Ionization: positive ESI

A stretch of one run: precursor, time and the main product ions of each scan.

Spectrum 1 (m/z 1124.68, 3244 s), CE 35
# >60%
1065.62 1066.63
# 25-60%
1106.71
# 5-25%
994.51 995.56 1105.64
# <5%
1037.71 1038.69 1096.68

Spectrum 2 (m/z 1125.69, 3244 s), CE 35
# >60%
1066.64
# 25-60%
1067.64
# 5-25%
995.67 1106.68 1107.69
# <5%
996.73 1038.82 1096.73

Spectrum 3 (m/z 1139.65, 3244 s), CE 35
# >60%
1081.57
# 25-60%
1121.63
# <5%
1010.69 1053.78 1111.66 1120.97

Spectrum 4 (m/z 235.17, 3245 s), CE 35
# >60%
86.09
# 5-25%
118.17

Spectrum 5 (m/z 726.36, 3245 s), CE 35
# >60%
609.23
# 5-25%
529.48 609.89 640.61 707.59
# <5%
292.23 319.44 351.36 580.53 606.28 658.71 678.67 709.78

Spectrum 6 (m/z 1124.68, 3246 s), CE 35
# >60%
1065.68 1066.64
# 5-25%
994.61 995.59 1105.63 1106.68
# <5%
863.51 1037.67 1038.66 1095.66 1096.75

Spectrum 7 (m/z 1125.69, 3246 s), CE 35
# >60%
1066.61 1067.65
# 5-25%
995.59 1106.67 1107.70
# <5%
864.49 996.66 1038.61 1039.77 1096.65 1097.64

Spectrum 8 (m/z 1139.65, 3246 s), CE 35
# >60%
1081.66
# 25-60%
1121.64
# 5-25%
1080.96
# <5%
1010.57 1053.56 1111.54

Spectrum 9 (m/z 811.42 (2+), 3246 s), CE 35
# >60%
736.68
# 25-60%
680.12 737.47
# 5-25%
665.79 666.57 680.90 722.65 788.15 793.57 1065.45 1066.49 1164.56 1165.53 1166.59 1221.58 1222.63
# <5%
723.53 801.87

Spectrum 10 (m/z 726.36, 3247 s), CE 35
# >60%
609.35
# 5-25%
319.24 383.15 471.59 514.41 548.44 608.62 612.95 629.68 638.97 679.83 690.76 707.46 712.25
# <5%
538.54 576.65 658.15 684.60

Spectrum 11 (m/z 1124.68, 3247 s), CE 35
# >60%
1065.65 1066.65
# 5-25%
994.56 995.59 1105.64 1106.60
# <5%
864.57 1037.63 1038.74 1095.64 1096.71

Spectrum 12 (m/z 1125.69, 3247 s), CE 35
# >60%
1066.62 1067.65
# 5-25%
995.79 1106.61 1107.69
# <5%
864.44 994.93 996.74 1038.73 1039.71 1096.77

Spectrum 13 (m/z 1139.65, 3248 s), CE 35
# >60%
1081.63
# 25-60%
1121.62
# 5-25%
1010.70 1080.95
# <5%
1053.72 1111.78

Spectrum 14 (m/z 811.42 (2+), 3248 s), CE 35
# >60%
736.30 737.01
# 25-60%
679.86 680.54 788.15
# 5-25%
666.14 722.72 793.24 794.00 801.76 994.55 1065.50 1066.58 1164.56 1165.61 1166.69 1221.51 1222.63

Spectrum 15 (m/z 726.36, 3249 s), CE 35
# >60%
609.34
# 5-25%
350.52 509.26 524.34 528.73 555.31 612.23 689.23 708.77
# <5%
243.29 300.31 404.12 467.55 472.36 504.21 607.95 632.74 680.33

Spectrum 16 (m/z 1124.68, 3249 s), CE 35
# >60%
1065.65 1066.65
# 25-60%
1106.65
# 5-25%
994.63 995.60 1105.68
# <5%
863.51 864.56 1037.64 1038.65 1095.67 1096.68

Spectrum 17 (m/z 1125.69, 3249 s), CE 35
# >60%
1066.89 1067.73
# 25-60%
1107.72
# 5-25%
995.65 996.70 1039.69 1066.15 1106.67
# <5%
864.55 1038.68 1096.67 1097.76

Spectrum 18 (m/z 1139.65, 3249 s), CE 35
# >60%
1081.57
# 25-60%
1121.58
# <5%
1010.49 1053.57 1111.62

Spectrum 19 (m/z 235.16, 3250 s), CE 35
# >60%
86.16
# 5-25%
118.06

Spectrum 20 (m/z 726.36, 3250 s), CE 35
# >60%
609.33
# 5-25%
612.37 626.78 638.52
# <5%
350.94 472.29 474.66 483.07 498.97 587.74 591.07 595.32 605.56 695.72 708.57

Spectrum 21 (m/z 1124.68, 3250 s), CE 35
# >60%
1065.65 1066.64
# 5-25%
994.62 995.75 1105.69 1106.67
# <5%
863.42 1037.63 1038.77 1095.55 1096.72

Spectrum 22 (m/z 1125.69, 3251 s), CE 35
# >60%
1066.64 1067.63
# 5-25%
995.66 1065.87 1106.63 1107.63
# <5%
994.77 996.69 1038.70 1039.58 1096.60 1097.64

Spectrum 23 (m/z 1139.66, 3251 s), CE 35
# >60%
1081.55
# 25-60%
1121.56
# 5-25%
1010.61
# <5%
1053.57 1111.78

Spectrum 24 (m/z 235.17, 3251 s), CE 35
# >60%
86.17
# 5-25%
118.08

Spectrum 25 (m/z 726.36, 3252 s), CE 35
# >60%
609.42
# 25-60%
707.69
# 5-25%
268.14 291.89 327.35 363.31 366.16 403.13 501.13 552.14 555.10 604.74 608.08 673.21 708.66
# <5%
608.77 680.55 683.80

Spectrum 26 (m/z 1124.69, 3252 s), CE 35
# >60%
1065.66 1066.61
# 5-25%
994.58 995.58 1105.65 1106.65
# <5%
863.52 1037.62 1038.60 1095.60 1096.64

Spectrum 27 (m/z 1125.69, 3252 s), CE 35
# >60%
1066.65 1067.65
# 25-60%
1107.69
# 5-25%
995.72 996.66 1065.86 1106.64
# <5%
864.52 865.64 899.59 995.07 1038.70 1039.69 1096.62 1097.71

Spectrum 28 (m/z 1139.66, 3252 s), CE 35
# >60%
1081.58
# 25-60%
1121.59
# <5%
1010.61 1053.58 1111.63

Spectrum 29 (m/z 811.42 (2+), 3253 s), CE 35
# >60%
736.64
# 25-60%
680.11 737.48
# 5-25%
665.85 666.64 680.98 722.41 723.02 787.82 788.54 793.28 793.88 1066.54 1164.54 1165.63 1221.67 1222.67
# <5%
1065.52

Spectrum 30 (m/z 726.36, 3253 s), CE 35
# >60%
609.42
# 5-25%
457.49 487.55 558.48 608.72 641.28 706.35 707.49
# <5%
425.38 471.09 529.61 595.64 612.91 681.75

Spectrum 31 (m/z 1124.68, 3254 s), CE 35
# >60%
1065.69 1066.66
# 5-25%
994.63 995.76 1105.66 1106.64
# <5%
864.55 949.63 1037.61 1038.62 1095.67 1096.76

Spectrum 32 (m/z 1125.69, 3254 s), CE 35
# >60%
1066.80 1067.69
# 25-60%
1107.70
# 5-25%
995.44 996.69 1065.96 1106.72
# <5%
1038.88 1039.64 1097.75 1106.11

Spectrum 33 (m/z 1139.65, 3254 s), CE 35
# >60%
1081.65
# 25-60%
1121.63
# 5-25%
1081.04
# <5%
1010.21 1010.85 1053.56 1111.73

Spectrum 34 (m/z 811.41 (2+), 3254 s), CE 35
# >60%
736.63
# 25-60%
680.13
# 5-25%
666.00 666.67 681.07 722.66 737.41 788.14 793.22 794.20 801.76 1065.54 1164.57 1165.60 1221.53 1222.58
# <5%
788.96 1066.60

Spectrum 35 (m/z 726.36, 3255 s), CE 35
# >60%
609.31
# 5-25%
310.98 464.04 561.44 608.41 681.51 707.67
# <5%
417.18 517.06 526.51 627.26 655.29 679.93 697.90

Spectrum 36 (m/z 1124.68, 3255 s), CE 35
# >60%
1066.62
# 25-60%
1065.64 1106.63
# 5-25%
995.60 1105.64
# <5%
864.55 994.59 1037.59 1038.67 1096.60

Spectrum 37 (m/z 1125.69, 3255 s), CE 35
# >60%
1066.63 1067.62
# 5-25%
995.68 996.67 1039.65 1065.87 1106.64 1107.68
# <5%
864.56 899.59 994.94 1038.63 1096.57 1097.66

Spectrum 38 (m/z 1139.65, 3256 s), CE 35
# >60%
1081.55
# 25-60%
1121.68
# <5%
1010.66 1053.63 1111.54 1121.07

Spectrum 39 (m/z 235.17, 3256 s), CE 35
# >60%
86.07
# 5-25%
118.11

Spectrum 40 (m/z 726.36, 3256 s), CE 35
# >60%
609.32
# 5-25%
229.36 283.43 285.99 416.47 513.44 551.53 552.16 567.31 578.28 669.41 680.92 686.36 692.40 707.25 708.61 709.64 710.74

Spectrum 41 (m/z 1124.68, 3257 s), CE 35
# >60%
1065.79 1066.69
# 25-60%
1106.67
# 5-25%
994.63 995.68 1105.66
# <5%
863.60 864.61 899.67 1037.71 1038.67 1095.72 1096.78

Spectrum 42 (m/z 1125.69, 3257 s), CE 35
# >60%
1066.59
# 25-60%
1067.66
# 5-25%
995.51 1106.62 1107.68
# <5%
996.57 1038.72 1039.69 1096.65

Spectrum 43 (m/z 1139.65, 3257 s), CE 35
# >60%
1081.65
# 25-60%
1121.62
# 5-25%
1081.02
# <5%
1010.62 1053.56 1111.68

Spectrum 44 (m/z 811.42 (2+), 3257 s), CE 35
# >60%
737.04
# 25-60%
680.15 736.35
# 5-25%
666.13 680.87 722.73 723.43 728.12 788.36 789.14 793.64 801.73 1065.45 1164.68 1165.64 1166.61 1222.57
# <5%
667.02

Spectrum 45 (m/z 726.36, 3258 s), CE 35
# >60%
609.33
# 5-25%
316.15 457.48 569.38 579.63 641.49 665.72 707.85 709.32
# <5%
292.33 309.36 311.40 379.18 462.29 469.48 470.23 695.40 699.65

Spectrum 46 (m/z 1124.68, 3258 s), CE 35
# >60%
1065.67 1066.65
# 5-25%
994.59 995.74 1105.70 1106.64
# <5%
863.36 898.55 1037.58 1038.68 1061.84 1095.65 1096.62

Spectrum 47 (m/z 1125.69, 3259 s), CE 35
# >60%
1066.70 1067.64
# 25-60%
1106.63
# 5-25%
995.66 1066.07 1107.66
# <5%
864.55 996.66 1038.67 1039.69 1096.66 1097.65

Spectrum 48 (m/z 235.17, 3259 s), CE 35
# >60%
86.10
# 5-25%
118.13

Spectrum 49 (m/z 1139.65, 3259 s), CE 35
# >60%
1081.62
# 25-60%
1121.61
# <5%
1010.60 1053.55 1080.67

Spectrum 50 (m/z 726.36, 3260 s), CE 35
# >60%
609.34
# 5-25%
256.92 526.44 546.66 608.50 625.48 707.64
# <5%
277.20 318.83 515.40 626.74 647.57 650.67 652.19 655.34 681.50 698.07 702.99

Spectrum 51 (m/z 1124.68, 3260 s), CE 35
# >60%
1065.64 1066.64
# 25-60%
1106.66
# 5-25%
994.55 995.73 1105.70
# <5%
863.54 1037.59 1038.67 1095.64 1096.63

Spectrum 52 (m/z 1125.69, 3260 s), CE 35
# >60%
1066.62 1067.65
# 5-25%
995.63 1106.69 1107.68
# <5%
864.52 996.71 1038.68 1039.64 1096.71 1097.77

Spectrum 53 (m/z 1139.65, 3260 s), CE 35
# >60%
1081.58
# 25-60%
1121.60
# <5%
1010.48 1053.49 1111.69

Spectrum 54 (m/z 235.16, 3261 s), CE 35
# >60%
86.11
# 5-25%
118.10

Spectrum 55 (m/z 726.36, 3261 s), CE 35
# >60%
609.26
# 5-25%
251.49 531.56 539.46 579.97 587.31 613.88 625.01 626.23 707.68 708.57
# <5%
318.39 499.49 523.11 563.25 609.86 679.85 709.32

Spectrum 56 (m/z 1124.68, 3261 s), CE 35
# >60%
1065.67 1066.66
# 5-25%
994.55 995.65 1105.76 1106.68
# <5%
863.52 1037.61 1038.61 1095.60 1096.64

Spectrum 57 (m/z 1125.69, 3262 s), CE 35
# >60%
1066.62 1067.65
# 25-60%
1107.71
# 5-25%
996.62 1106.61
# <5%
995.67 1039.01 1039.70 1097.73

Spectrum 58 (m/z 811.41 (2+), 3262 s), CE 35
# >60%
736.65
# 25-60%
680.13
# 5-25%
665.97 666.69 681.01 722.69 737.49 787.83 788.56 793.22 801.73 1065.56 1066.61 1164.53 1165.61 1222.56
# <5%
723.43 1221.66

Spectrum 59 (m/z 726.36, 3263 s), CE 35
# >60%
609.42
# 25-60%
608.77
# 5-25%
330.64 496.34 550.60 628.53 641.45 654.60 698.38 707.93
# <5%
301.15 428.27 467.12 541.45 629.29 637.63 685.18 709.64

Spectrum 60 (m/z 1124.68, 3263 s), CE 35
# >60%
1065.69 1066.62
# 25-60%
1105.68
# 5-25%
994.61 995.62 1106.71
# <5%
863.54 864.48 898.53 1037.67 1038.63 1095.64 1096.74

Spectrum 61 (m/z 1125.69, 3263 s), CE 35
# >60%
1066.61 1067.66
# 5-25%
995.64 1106.65 1107.69
# <5%
864.53 996.65 1038.71 1039.63 1096.72 1097.66

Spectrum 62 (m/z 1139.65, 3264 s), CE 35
# >60%
1081.56
# 25-60%
1121.67
# <5%
1010.64 1053.61 1111.66

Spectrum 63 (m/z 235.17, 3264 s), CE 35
# >60%
86.08
# 5-25%
118.16

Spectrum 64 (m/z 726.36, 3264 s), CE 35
# >60%
609.36
# <5%
348.22 425.52 463.89 548.60 596.36 640.56 707.52 708.42

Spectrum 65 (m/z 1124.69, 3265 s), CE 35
# >60%
1065.68 1066.68
# 5-25%
994.55 995.70 1105.68 1106.68
# <5%
1037.79 1038.63 1095.54 1096.72

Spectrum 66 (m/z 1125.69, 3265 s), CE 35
# >60%
1066.58
# 25-60%
1067.62
# 5-25%
995.60 1106.65 1107.62
# <5%
996.58 1038.63 1039.71 1096.62 1097.73

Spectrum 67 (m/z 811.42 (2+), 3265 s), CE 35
# >60%
736.67
# 25-60%
680.12 737.51
# 5-25%
665.97 666.57 680.93 722.67 723.43 727.86 788.12 789.00 793.85 1065.51 1164.58 1165.61 1221.66 1222.60
# <5%
793.12

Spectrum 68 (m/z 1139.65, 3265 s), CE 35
# >60%
1081.53
# 25-60%
1121.64
# <5%
1010.51 1053.57 1082.49 1111.56 1121.04

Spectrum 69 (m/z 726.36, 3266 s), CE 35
# >60%
609.25
# 25-60%
554.14 707.68
# 5-25%
309.10 579.45 608.25 640.04 671.65 708.48
# <5%
667.41 682.49

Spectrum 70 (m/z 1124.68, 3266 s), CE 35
# >60%
1065.64 1066.61
# 5-25%
994.57 995.57 1105.80 1106.70
# <5%
864.53 1037.64 1038.60 1095.61 1096.77

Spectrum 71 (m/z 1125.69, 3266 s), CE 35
# >60%
1066.61 1067.66
# 25-60%
1107.66
# 5-25%
996.73 1106.65
# <5%
995.68 1038.61 1039.64 1096.64 1097.81

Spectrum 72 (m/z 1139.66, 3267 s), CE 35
# >60%
1081.59
# 25-60%
1121.63
# <5%
1010.61 1053.69 1111.79

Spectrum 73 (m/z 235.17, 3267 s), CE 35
# >60%
86.07
# 5-25%
118.08

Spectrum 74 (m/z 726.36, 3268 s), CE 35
# >60%
609.24
# <5%
261.25 280.86 456.50 500.50 572.57 628.42 640.48 656.11 707.86
